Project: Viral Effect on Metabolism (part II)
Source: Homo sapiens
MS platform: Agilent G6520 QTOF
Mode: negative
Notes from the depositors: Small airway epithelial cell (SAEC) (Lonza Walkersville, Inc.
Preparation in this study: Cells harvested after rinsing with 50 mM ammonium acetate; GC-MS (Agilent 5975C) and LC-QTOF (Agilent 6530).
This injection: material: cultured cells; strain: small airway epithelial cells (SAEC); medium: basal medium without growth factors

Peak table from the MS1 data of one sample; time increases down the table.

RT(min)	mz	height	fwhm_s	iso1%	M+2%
10.67	178.983	8.2e2	23	-	-
10.67	472.250	8.2e2	26	-	-
10.69	530.965	1.0e3	40	-	-
10.70	365.256	1.1e3	25	-	-
10.70	317.095	8.1e2	25	-	-
10.72	304.169	9.5e2	24	-	-
10.72	461.285	9.3e2	8	-	-
10.72	605.992	8.6e2	11	-	-
10.72	495.271	7.7e2	20	-	-
10.74	291.098	1.1e3	17	-	-
10.74	201.024	1.0e3	12	-	-
10.74	605.998	9.8e2	88	-	-
10.74	908.053	9.5e2	281	-	-
10.74	391.242	8.8e2	10	-	-
10.75	344.983	8.6e2	14	-	-
10.75	591.337	8.2e2	31	-	-
10.75	418.247	7.7e2	11	-	-
10.77	263.039	9.4e2	11	-	-
10.77	391.235	8.1e2	10	-	-
10.79	463.281	8.0e2	24	-	-
10.80	489.286	9.0e2	13	-	-
10.80	515.292	7.9e2	21	-	-
10.82	269.044	1.6e3	152	-	-
10.82	497.276	1.1e3	51	-	-
10.82	470.251	1.1e3	8	-	-
10.82	232.925	1.0e3	7	-	-
10.82	514.296	9.5e2	9	-	-
10.82	471.264	8.7e2	11	-	-
10.82	475.301	7.8e2	11	-	-
10.84	352.856	7.8e2	22	-	-
10.85	196.993	9.1e2	8	-	-
10.85	609.354	9.0e2	31	-	-
10.85	435.279	8.6e2	8	-	-
10.87	289.072	1.2e3	37	-	-
10.87	325.186	8.5e2	32	-	-
10.89	380.977	1.4e3	11	-	-
10.89	138.019	1.2e3	69	-	-
10.89	582.367	8.7e2	34	-	-
10.92	388.137	8.5e2	8	-	-
10.94	165.023	1.2e3	6	-	-
10.94	275.103	1.1e3	13	-	-
10.94	174.957	1.1e3	12	-	-
10.95	211.065	9.0e2	22	-	-
10.95	599.373	8.4e2	23	-	-
10.97	461.290	1.2e3	22	-	-
10.97	417.267	9.0e2	33	-	-
10.97	494.295	8.2e2	18	-	-
10.99	232.923	1.5e3	15	-	-
10.99	194.984	1.1e3	25	-	-
10.99	418.244	8.8e2	4	-	-
10.99	254.959	8.3e2	15	-	-
10.99	318.149	7.6e2	19	-	-
11.00	246.898	1.1e3	24	-	-
11.00	351.093	1.1e3	15	-	-
11.00	334.894	8.2e2	30	-	-
11.02	582.361	8.6e2	8	-	-
11.02	472.255	8.3e2	16	-	-
11.02	276.048	8.1e2	24	-	-
11.04	475.295	9.6e2	18	-	-
11.05	198.964	1.4e3	57	-	-
11.05	489.293	8.9e2	20	-	-
11.07	220.065	1.3e3	137	-	-
11.07	327.020	1.1e3	7	-	-
11.07	448.265	1.1e3	44	-	-
11.07	289.077	1.1e3	7	-	-
11.07	449.288	1.0e3	62	-	-
11.07	263.103	9.9e2	27	-	-
11.07	210.913	8.4e2	14	-	-
11.07	244.984	8.3e2	46	-	-
11.09	156.987	1.1e3	24	-	-
11.10	515.285	9.7e2	13	-	-
11.12	94.981	1.3e3	69	-	-
11.12	388.815	8.5e2	86	-	-
11.14	310.878	1.7e3	90	-	-
11.14	277.008	8.7e2	34	-	-
11.17	194.979	8.9e2	5	-	-
11.17	418.251	8.3e2	22	-	-
11.19	461.293	1.2e3	5	-	-
11.19	176.927	8.6e2	40	-	-
11.19	388.141	8.4e2	9	-	-
11.20	463.287	1.0e3	21	-	-
11.20	351.094	8.2e2	9	-	-
11.20	540.306	8.1e2	52	-	-
11.22	291.102	9.5e2	24	-	-
11.22	234.046	8.8e2	9	-	-
11.22	347.086	8.1e2	26	-	-
11.25	529.276	1.0e3	7	-	-
11.25	217.006	9.6e2	32	-	-
11.27	271.012	7.9e2	10	-	-
11.29	304.169	1.0e3	42	-	-
11.30	489.287	1.3e3	28	-	-
11.30	515.295	9.7e2	7	-	-
11.30	391.237	9.2e2	26	-	-
11.32	289.077	1.1e3	9	-	-
11.32	513.289	1.0e3	7	-	-
11.32	334.895	9.5e2	16	-	-
11.32	511.306	9.4e2	19	-	-
11.32	132.012	7.6e2	9	-	-
11.32	494.290	7.5e2	19	-	-
11.34	134.973	1.6e3	113	-	-
11.34	432.259	1.1e3	9	-	-
11.34	164.978	9.4e2	84	-	-
11.34	82.975	8.5e2	59	-	-
11.34	246.899	8.4e2	8	-	-
11.34	471.267	7.7e2	7	-	-
11.35	463.291	9.2e2	11	-	-
11.35	211.063	8.6e2	18	-	-
11.37	225.079	1.1e3	21	-	-
11.37	517.273	8.5e2	14	-	-
11.39	956.975	1.1e3	6	-	-
11.39	325.190	9.7e2	21	-	-
11.39	997.010	8.6e2	9	-	-
11.39	391.241	8.3e2	14	-	-
11.39	435.286	8.1e2	7	-	-
11.40	390.251	1.2e3	79	-	-
11.40	142.019	1.1e3	61	-	-
11.40	448.265	1.0e3	7	-	-
11.40	291.100	1.0e3	28	-	-
11.42	350.867	9.3e2	55	-	-
11.42	599.380	7.8e2	27	-	-
11.44	463.283	8.4e2	15	-	-
11.45	352.858	1.0e3	63	-	-
11.45	417.267	9.7e2	31	-	-
11.47	275.104	1.1e3	29	-	-
11.47	318.150	7.9e2	8	-	-
11.49	201.026	1.1e3	67	-	-
11.49	497.279	9.9e2	10	-	-
11.49	663.353	9.2e2	31	-	-
11.49	495.271	7.7e2	30	-	-
11.50	408.275	9.5e2	8	-	-
11.50	351.096	8.5e2	14	-	-
11.50	530.965	7.7e2	46	-	-
11.52	196.994	9.5e2	50	-	-
11.54	476.322	9.7e2	13	-	-
11.54	289.079	9.2e2	9	-	-
11.55	286.101	1.0e3	21	-	-
11.55	511.315	9.2e2	8	-	-
11.57	180.996	1.6e3	18	-	-
11.60	471.260	9.8e2	15	-	-
11.60	474.264	8.1e2	9	-	-
11.62	591.335	1.1e3	56	-	-
11.62	394.974	9.6e2	26	-	-
11.62	263.102	9.4e2	12	-	-
11.62	180.949	9.0e2	8	-	-
11.62	361.192	8.6e2	11	-	-
11.64	330.979	1.5e3	32	-	-
11.64	225.081	9.9e2	14	-	-
11.65	253.070	1.4e3	53	-	-
11.65	246.899	8.8e2	20	-	-
11.67	232.922	1.3e3	35	-	-
11.67	217.003	9.4e2	11	-	-
11.67	196.999	8.6e2	12	-	-
11.67	621.352	8.3e2	46	-	-
11.70	488.276	9.0e2	11	-	-
11.70	386.815	8.0e2	29	-	-
11.70	277.050	7.9e2	23	-	-
11.72	317.094	7.7e2	9	-	-
11.74	289.075	1.1e3	30	-	-
11.74	350.866	9.8e2	42	-	-
11.74	511.309	7.9e2	18	-	-
11.74	457.286	7.6e2	67	-	-
11.75	663.344	9.9e2	13	-	-
11.75	119.134	7.8e2	6	-	-
11.77	471.261	1.0e3	9	-	-
11.77	391.240	8.7e2	11	-	-
11.77	444.972	8.4e2	71	-	-
11.79	304.168	1.1e3	29	-	-
11.80	365.249	1.0e3	9	-	-
11.80	957.971	9.8e2	40	-	-
11.80	404.228	8.9e2	26	-	-
11.80	142.020	8.4e2	32	-	-
11.82	330.983	1.2e3	22	-	-
11.82	225.076	9.0e2	15	-	-
11.82	316.060	8.7e2	13	-	-
11.84	339.032	1.4e3	31	-	-
11.84	472.251	1.2e3	51	-	-
11.84	463.284	1.2e3	4	-	-
11.84	513.282	9.7e2	15	-	-
11.84	155.947	8.9e2	46	-	-
11.85	515.291	1.4e3	47	-	-
11.85	488.279	1.0e3	20	-	-
11.85	460.300	8.2e2	5	-	-
11.85	664.343	7.8e2	20	-	-
11.87	347.212	9.5e2	21	-	-
11.87	388.130	8.3e2	8	-	-
11.87	156.988	8.1e2	32	-	-
11.89	248.049	1.3e3	30	-	-
11.89	471.266	8.4e2	8	-	-
11.89	325.184	8.0e2	11	-	-
11.90	318.147	9.0e2	29	-	-
11.92	489.288	1.3e3	24	-	-
11.92	198.964	1.1e3	38	-	-
11.92	495.278	9.5e2	37	-	-
11.92	317.092	7.6e2	4	-	-
11.94	334.144	9.3e2	37	-	-
11.95	494.294	7.8e2	9	-	-
11.99	503.275	8.1e2	13	-	-
11.99	516.286	7.7e2	6	-	-
12.00	291.103	1.4e3	21	-	-
12.02	194.939	1.5e3	44	-	-
